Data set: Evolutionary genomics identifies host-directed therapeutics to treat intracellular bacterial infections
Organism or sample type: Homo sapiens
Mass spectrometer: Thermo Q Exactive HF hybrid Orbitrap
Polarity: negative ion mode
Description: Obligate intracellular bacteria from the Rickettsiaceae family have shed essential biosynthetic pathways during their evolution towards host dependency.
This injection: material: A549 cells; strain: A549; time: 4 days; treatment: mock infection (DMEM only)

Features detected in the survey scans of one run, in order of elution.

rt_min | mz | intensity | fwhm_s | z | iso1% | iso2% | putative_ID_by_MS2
4.37 | 449.3125 | 3.3e6 | 50 | - | - | - |
4.39 | 883.5358 | 7.6e7 | 5 | 1 | 55 | 17 |
4.39 | 732.4834 | 2.3e7 | 9 | 1 | 43 | 12 | PS 32:1, C38H72NO10P [M-H]-
4.39 | 821.5354 | 1.9e7 | 5 | 1 | 51 | - | PG 40:6, C46H79O10P [M-H]-
4.39 | 464.3305 | 1.8e6 | 51 | - | - | - |
4.40 | 719.4885 | 2.9e6 | 5 | 1 | 48 | - | PG 32:1, C38H73O10P [M-H]-
4.42 | 733.5511 | 2.3e7 | 4 | 1 | 44 | 12 |
4.42 | 797.5351 | 1.9e7 | 4 | 1 | 50 | - | PG 38:4, C44H79O10P [M-H]-
4.42 | 719.5355 | 1.5e7 | 4 | 1 | 43 | 12 | SM 32:1;O2, C37H75N2O6P [M+HCOO]-
4.42 | 564.4036 | 2.4e6 | 4 | 1 | 31 | - | LPE 24:0, C29H60NO7P [M-H]-
4.42 | 808.5147 | 4.0e6 | 11 | 1 | 44 | - | PS 38:5, C44H76NO10P [M-H]-
4.43 | 845.5197 | 3.8e6 | 4 | 1 | 44 | - | PI 35:3, C44H79O13P [M-H]-
4.45 | 758.4987 | 2.3e7 | 7 | 1 | 45 | 12 | PS 34:2, C40H74NO10P [M-H]-
4.45 | 754.2969 | 5.8e6 | 4 | 1 | 33 | 5 |
4.46 | 745.5042 | 6.9e6 | 7 | 1 | 61 | - |
4.46 | 721.5038 | 3.9e6 | 4 | - | - | - |
4.48 | 786.5313 | 2.3e6 | 16 | - | - | - | PC 32:3, C40H74NO8P [M+CH3COO]-
4.49 | 871.5356 | 5.6e6 | 5 | 1 | 55 | 19 | PI 37:4, C46H81O13P [M-H]-
4.49 | 809.5359 | 2.3e6 | 3 | 1 | 50 | - | PG 39:5, C45H79O10P [M-H]-
4.51 | 736.5148 | 1.5e7 | 4 | 1 | 46 | 13 | PC 28:0, C36H72NO8P [M+CH3COO]-
4.51 | 722.4992 | 1.0e7 | 4 | 1 | 45 | 11 | PC 28:0, C36H72NO8P [M+HCOO]-
4.51 | 847.5508 | 9.9e6 | 4 | 1 | 50 | 17 | PG 42:7, C48H81O10P [M-H]-
4.51 | 823.5507 | 6.4e6 | 5 | 1 | 54 | 15 | PG 40:5, C46H81O10P [M-H]-
4.52 | 747.5197 | 4.0e7 | 4 | - | - | - | PG 34:1, C40H77O10P [M-H]-
4.52 | 759.5664 | 2.2e7 | 4 | 1 | 46 | 12 |
4.52 | 745.5516 | 1.4e7 | 4 | 1 | 49 | 13 | SM 34:2;O2, C39H77N2O6P [M+HCOO]-
4.52 | 784.5146 | 5.0e6 | 19 | 1 | 41 | - | PS 36:3, C42H76NO10P [M-H]-
4.54 | 833.5202 | 1.3e7 | 4 | - | - | - | PI 34:2, C43H79O13P [M-H]-
4.56 | 754.2968 | 3.9e6 | 4 | 1 | 36 | 7 |
4.57 | 843.5403 | 2.3e6 | 4 | 1 | 61 | 19 |
4.59 | 773.5348 | 8.2e7 | 6 | 1 | 47 | - | PG 36:2, C42H79O10P [M-H]-
4.63 | 869.5564 | 4.7e6 | 4 | 1 | 54 | - |
4.64 | 645.4508 | 4.0e6 | 8 | - | - | - | PA 32:1, C35H67O8P [M-H]-
4.64 | 812.5483 | 3.9e6 | 4 | 1 | 44 | 13 |
4.65 | 740.5478 | 1.0e7 | 4 | 1 | 43 | 14 |
4.65 | 811.5522 | 2.8e6 | 5 | - | - | - |
4.65 | 760.5709 | 1.8e6 | 4 | - | - | - |
4.65 | 671.4669 | 2.3e6 | 11 | 1 | 42 | 17 |
4.65 | 718.5040 | 2.1e6 | 4 | - | - | - |
4.65 | 810.5301 | 2.1e6 | 6 | - | - | - |
4.67 | 748.5167 | 2.3e7 | 13 | 1 | 43 | 12 | PC 30:1, C38H74NO8P [M+HCOO]-
4.68 | 762.5302 | 3.5e7 | 9 | 1 | 45 | 13 |
4.68 | 799.5507 | 2.6e7 | 6 | 1 | 46 | 12 | PG 38:3, C44H81O10P [M-H]-
4.70 | 859.5357 | 9.1e7 | 4 | 1 | 51 | 15 | PI 36:3, C45H81O13P [M-H]-
4.71 | 909.5514 | 8.5e6 | 4 | 1 | 56 | - |
4.72 | 747.5672 | 7.1e6 | 4 | 1 | 44 | 10 |
4.72 | 754.2967 | 2.3e6 | 4 | 1 | 34 | - |
4.74 | 733.5515 | 4.6e6 | 4 | 1 | 48 | 12 | SM 33:1;O2, C38H77N2O6P [M+HCOO]-
4.74 | 824.5516 | 2.2e6 | 8 | - | - | - |
4.76 | 775.5338 | 1.2e7 | 4 | 1 | 32 | 6 |
4.76 | 834.5308 | 4.5e6 | 4 | - | - | - |
4.76 | 788.5460 | 4.2e7 | 4 | 1 | 46 | 13 | PC 32:2, C40H76NO8P [M+CH3COO]-
4.77 | 835.5358 | 3.4e7 | 4 | 1 | 47 | 14 |
4.77 | 771.5304 | 3.9e6 | 4 | 1 | 45 | - |
4.78 | 608.2470 | 9.8e6 | 3 | 1 | 27 | 5 |
4.82 | 861.5514 | 3.7e7 | 8 | 1 | 52 | 15 | PI 36:2, C45H83O13P [M-H]-
4.82 | 339.3267 | 5.6e6 | 4 | 1 | 28 | - |
4.85 | 885.5516 | 2.0e8 | 6 | 1 | 53 | - | PI 38:4, C47H83O13P [M-H]-
4.85 | 365.3424 | 1.7e7 | 5 | 1 | 27 | 3 |
4.85 | 221.3885 | 1.8e6 | 6 | 2 | 19 | - |
4.87 | 736.4937 | 4.4e6 | 4 | 1 | 51 | 14 | PE 36:5, C41H72NO8P [M-H]-
4.88 | 911.5673 | 5.6e6 | 8 | 1 | 54 | - | PI 40:5, C49H85O13P [M-H]-
4.90 | 747.5198 | 3.1e7 | 4 | 1 | 43 | 12 |
4.90 | 810.5307 | 1.5e7 | 4 | 1 | 49 | - |
4.90 | 1496.0437 | 3.3e6 | 4 | 1 | 100 | 44 |
4.90 | 825.5661 | 2.4e6 | 8 | - | - | - | PG 40:4, C46H83O10P [M-H]-
4.91 | 686.4777 | 4.3e6 | 4 | 1 | 47 | 11 |
4.93 | 760.5146 | 4.7e7 | 6 | 1 | 44 | - | PS 34:1, C40H76NO10P [M-H]-
4.94 | 391.3583 | 5.7e6 | 4 | 1 | 28 | - |
4.96 | 824.5458 | 2.3e6 | 5 | - | - | - | C45H79NO10P-
4.98 | 873.5513 | 3.1e7 | 4 | 1 | 51 | 15 | PI 37:3, C46H83O13P [M-H]-
4.98 | 845.5565 | 2.5e6 | 4 | 1 | 50 | 18 |
5.02 | 871.5721 | 3.9e6 | 4 | 1 | 53 | - |
5.05 | 688.5459 | 2.5e6 | 5 | 1 | 29 | - |
5.05 | 1450.1343 | 2.2e6 | 4 | 1 | 101 | 53 |
5.06 | 761.5824 | 1.0e8 | 4 | 1 | 47 | 13 |
5.06 | 747.5674 | 6.5e7 | 4 | 1 | 44 | 13 |
5.06 | 744.5677 | 7.7e6 | 4 | 1 | 52 | 14 |
5.06 | 1464.1523 | 4.3e6 | 3 | 1 | 91 | 40 |
5.07 | 687.5430 | 5.7e6 | 4 | - | - | - |
5.10 | 505.3756 | 1.4e7 | 3 | 1 | 43 | 6 |
5.10 | 491.3595 | 6.2e6 | 3 | 1 | 36 | - |
5.10 | 463.3284 | 3.0e6 | 3 | 1 | 29 | - |
5.11 | 764.5461 | 2.5e7 | 4 | - | - | - | PC 30:0, C38H76NO8P [M+CH3COO]-
5.11 | 750.5306 | 1.9e7 | 4 | 1 | 41 | 13 | PC 30:0, C38H76NO8P [M+HCOO]-
5.12 | 911.5669 | 8.7e7 | 3 | 1 | 53 | - | PI 40:5, C49H85O13P [M-H]-
5.12 | 775.5452 | 3.9e7 | 5 | - | - | - | PG 36:1, C42H81O10P [M-H]-
5.12 | 773.5352 | 1.4e7 | 2 | - | - | - |
5.12 | 825.5600 | 5.5e6 | 6 | - | - | - |
5.12 | 849.5485 | 5.0e6 | 3 | - | - | - |
5.12 | 747.5265 | 4.1e6 | 2 | - | - | - |
5.12 | 861.5514 | 9.1e8 | 3 | 1 | 50 | 15 | PI 36:2, C45H83O13P [M-H]-
5.12 | 801.5669 | 1.4e8 | 5 | 1 | 52 | 16 | PG 38:2, C44H83O10P [M-H]-
5.12 | 301.7863 | 7.7e6 | 3 | - | - | - |
5.12 | 794.5349 | 3.5e6 | 5 | - | - | - |
5.12 | 860.5770 | 1.8e6 | 3 | - | - | - |
5.13 | 885.5498 | 1.3e7 | 5 | - | - | - | PI 38:4, C47H83O13P [M-H]-
5.13 | 765.5491 | 1.1e7 | 4 | 1 | 30 | - |
5.13 | 821.5560 | 5.7e6 | 4 | 1 | 70 | - |
5.13 | 888.0766 | 3.4e6 | 3 | - | - | - |
5.13 | 861.0911 | 2.8e6 | 3 | - | - | - |
5.14 | 887.5671 | 1.7e9 | 4 | 1 | 52 | 17 | PI 38:3, C47H85O13P [M-H]-
5.14 | 872.5756 | 2.5e7 | 4 | 1 | 29 | - |
5.14 | 221.8924 | 1.6e7 | 4 | 2 | 17 | - |
5.14 | 221.8994 | 1.2e7 | 4 | 2 | 20 | - |
5.14 | 222.1432 | 8.1e6 | 4 | - | - | - |
5.14 | 265.1480 | 6.2e6 | 4 | - | - | - |
5.14 | 222.1501 | 5.8e6 | 4 | - | - | - |
5.14 | 888.6729 | 5.7e6 | 3 | - | - | - |
5.14 | 795.5406 | 3.1e6 | 3 | - | - | - |
5.14 | 700.4945 | 2.5e6 | 5 | - | - | - |
5.14 | 839.5824 | 2.4e6 | 3 | - | - | - |
5.14 | 869.5567 | 2.1e6 | 3 | - | - | - |
5.14 | 895.0198 | 2.1e6 | 5 | - | - | - |
5.15 | 301.7948 | 1.1e7 | 3 | - | - | - |
5.15 | 937.5820 | 3.8e6 | 3 | - | - | - |
5.15 | 774.5304 | 8.8e7 | 4 | - | - | - | PS 35:1, C41H78NO10P [M-H]-
5.15 | 899.5666 | 3.0e7 | 4 | 1 | 58 | 24 | PI 39:4, C48H85O13P [M-H]-
5.15 | 886.5538 | 7.5e6 | 4 | - | - | - |
5.15 | 325.1843 | 5.8e6 | 4 | - | - | - |
5.15 | 859.5737 | 4.7e6 | 4 | - | - | - |
5.15 | 798.5308 | 3.1e6 | 2 | - | - | - |
5.16 | 913.5825 | 2.2e8 | 3 | 1 | 52 | 16 | PI 40:4, C49H87O13P [M-H]-
5.16 | 786.5303 | 1.4e8 | 4 | 1 | 49 | 15 | PS 36:2, C42H78NO10P [M-H]-
5.16 | 760.5147 | 1.2e8 | 4 | 1 | 42 | 13 | PS 34:1, C40H76NO10P [M-H]-
5.16 | 875.5671 | 4.8e7 | 3 | 1 | 45 | 16 | PI 37:2, C46H85O13P [M-H]-
5.16 | 871.5721 | 4.3e7 | 4 | - | - | - |
5.16 | 836.5457 | 3.5e7 | 4 | 1 | 55 | - | PS 40:5, C46H80NO10P [M-H]-
5.16 | 847.5721 | 3.3e7 | 3 | 1 | 46 | 15 | C45H84O12P-
5.16 | 810.5304 | 2.6e7 | 4 | 1 | 49 | - |
5.16 | 673.4823 | 1.7e7 | 2 | 1 | 40 | 13 |
5.16 | 824.5457 | 1.1e7 | 4 | - | - | - |
5.16 | 659.5143 | 6.3e6 | 3 | 1 | 53 | - |
5.16 | 738.5100 | 6.0e6 | 3 | 1 | 55 | - | PE 36:4, C41H74NO8P [M-H]-
5.16 | 859.5328 | 3.4e6 | 3 | - | - | - |
5.16 | 925.5830 | 3.1e6 | 4 | - | - | - |
5.16 | 339.1999 | 3.0e6 | 5 | - | - | - |
5.16 | 297.1529 | 2.3e6 | 4 | - | - | - |
5.17 | 812.5461 | 2.4e8 | 3 | 1 | 48 | 14 |
5.17 | 746.5354 | 3.7e7 | 3 | 1 | 36 | 13 |
5.17 | 800.5466 | 2.6e7 | 4 | - | - | - |
5.17 | 720.4984 | 1.3e7 | 3 | 1 | 53 | - |
5.17 | 712.4931 | 1.2e7 | 3 | 1 | 42 | - | PE 34:3, C39H72NO8P [M-H]-
5.17 | 826.5619 | 1.1e7 | 2 | - | - | - |
5.17 | 311.1688 | 7.9e6 | 4 | - | - | - | C17H27O3S-
5.17 | 850.5583 | 5.7e6 | 6 | - | - | - |
5.17 | 885.5888 | 4.8e6 | 2 | - | - | - |
5.17 | 744.5212 | 3.3e6 | 5 | - | - | - |
5.17 | 834.5306 | 2.8e6 | 2 | - | - | - |
5.17 | 699.4985 | 2.7e6 | 2 | - | - | - |
5.17 | 228.3970 | 2.5e6 | 2 | - | - | - |
5.17 | 589.4515 | 2.2e6 | 2 | - | - | - |
5.17 | 827.5827 | 1.7e7 | 2 | 1 | 43 | - | PG 40:3, C46H85O10P [M-H]-
5.17 | 838.5589 | 1.3e7 | 3 | 1 | 56 | - |
5.17 | 759.5189 | 5.2e6 | 3 | - | - | - | C41H76O10P-
5.17 | 702.5459 | 4.9e6 | 3 | - | - | - |
5.17 | 799.5512 | 4.4e6 | 5 | - | - | - | PG 38:3, C44H81O10P [M-H]-
5.17 | 851.5735 | 2.0e6 | 6 | - | - | - |
5.18 | 772.5506 | 3.1e6 | 2 | - | - | - |
5.18 | 463.3284 | 2.7e6 | 5 | - | - | - |
5.20 | 716.5237 | 2.3e6 | 4 | 1 | 43 | - |
5.20 | 1508.0905 | 2.1e6 | 3 | - | - | - |
5.21 | 774.5520 | 2.8e6 | 3 | - | - | - |
5.22 | 1522.1067 | 3.8e6 | 4 | 1 | 85 | 44 |
5.22 | 793.5717 | 2.5e6 | 4 | - | - | - |
5.22 | 221.8924 | 5.3e6 | 6 | - | - | - |
5.22 | 1509.0925 | 1.8e6 | 4 | - | - | - |
5.23 | 887.5672 | 6.3e8 | 6 | 1 | 52 | 16 | PI 38:3, C47H85O13P [M-H]-
5.23 | 221.8994 | 4.4e6 | 6 | 2 | 18 | - |
5.23 | 222.1431 | 2.8e6 | 6 | - | - | - |
5.23 | 222.1501 | 2.2e6 | 7 | - | - | - |
5.26 | 840.5769 | 7.3e6 | 5 | 1 | 55 | 18 |
5.26 | 568.4949 | 5.2e6 | 4 | 1 | 36 | - |
5.26 | 554.4795 | 3.3e6 | 3 | 1 | 31 | - |
5.27 | 762.5090 | 2.8e6 | 4 | - | - | - |
5.29 | 763.5981 | 6.7e6 | 4 | 1 | 43 | 12 |
5.30 | 749.5828 | 3.7e6 | 4 | 1 | 56 | - | SM 34:0;O2, C39H81N2O6P [M+HCOO]-
5.30 | 720.4985 | 2.1e7 | 4 | 1 | 47 | 12 |
5.30 | 827.5780 | 2.9e6 | 6 | - | - | - | PG 40:3, C46H85O10P [M-H]-
5.30 | 716.5226 | 2.6e6 | 4 | 1 | 54 | - |
5.30 | 800.5486 | 2.2e6 | 3 | - | - | - |
5.31 | 790.5618 | 9.7e7 | 5 | 1 | 50 | 13 |
5.31 | 776.5460 | 6.0e7 | 5 | 1 | 46 | 13 |
5.31 | 812.5461 | 4.4e7 | 3 | 1 | 48 | 16 |
5.31 | 838.5614 | 1.3e7 | 3 | 1 | 53 | - |
5.31 | 760.5148 | 1.2e7 | 4 | 1 | 46 | 22 | PS 34:1, C40H76NO10P [M-H]-
5.31 | 786.5304 | 1.1e7 | 4 | 1 | 47 | 77 | PS 36:2, C42H78NO10P [M-H]-
5.31 | 875.5673 | 6.2e6 | 4 | 1 | 55 | 18 | PI 37:2, C46H85O13P [M-H]-
5.31 | 1522.1046 | 3.4e6 | 3 | 1 | 93 | 55 |
5.31 | 1548.1225 | 3.4e6 | 5 | 1 | 74 | 35 |
5.31 | 774.5316 | 2.7e6 | 3 | 1 | 43 | - |
5.31 | 301.7866 | 1.9e6 | 4 | - | - | - |
5.32 | 810.5300 | 2.2e6 | 4 | 1 | 45 | - |
5.32 | 1508.0898 | 1.9e6 | 3 | 1 | 112 | 58 |
5.33 | 773.5467 | 1.1e7 | 4 | 1 | 25 | 11 |
5.33 | 772.5513 | 1.8e6 | 4 | - | - | - |
5.33 | 746.5111 | 5.9e6 | 4 | 1 | 57 | 16 |
5.33 | 758.5799 | 3.8e6 | 4 | 1 | 47 | 15 |
5.33 | 866.5935 | 3.3e6 | 6 | 1 | 55 | 19 |
5.35 | 863.5669 | 3.6e7 | 5 | 1 | 54 | 16 | PI 36:1, C45H85O13P [M-H]-
